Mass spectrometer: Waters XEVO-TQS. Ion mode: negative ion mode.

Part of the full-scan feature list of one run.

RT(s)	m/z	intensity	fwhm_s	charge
239	135.923	1.2e6	14	-
239	247.025	1.1e6	12	-
239	182.990	9.5e5	18	-
239	212.831	9.2e5	33	-
239	218.786	6.8e5	22	-
241	194.837	1.3e6	53	-
241	96.794	1.0e6	29	-
241	227.431	1.0e6	22	-
241	246.897	9.5e5	16	-
243	94.873	2.1e6	29	-
243	297.034	1.2e6	18	-
243	296.906	9.1e5	12	-
247	283.395	1.5e6	18	-
249	296.713	1.3e6	10	-
249	62.339	1.2e6	31	-
251	255.477	1.3e6	86	-
251	147.706	1.1e6	22	-
251	125.933	6.3e5	12	-
253	297.226	1.4e6	27	-
255	95.257	1.5e6	80	-
255	194.773	1.4e6	18	-
255	213.023	1.0e6	35	-
257	207.836	1.3e6	16	-
259	310.672	1.7e6	33	-
259	126.765	9.8e5	14	-
261	94.617	2.4e6	22	-
261	212.767	1.5e6	10	-
261	228.391	1.4e6	31	-
261	60.674	9.3e5	16	-
261	339.293	9.0e5	14	-
263	61.122	1.5e6	65	-
263	640.525	1.1e6	18	-
265	147.898	1.5e6	18	-
265	194.581	1.4e6	31	-
265	60.610	1.1e6	39	-
265	219.234	1.1e6	31	-
267	282.947	1.7e6	33	-
267	311.440	1.4e6	41	-
267	229.032	1.1e6	14	-
267	135.539	1.0e6	37	-
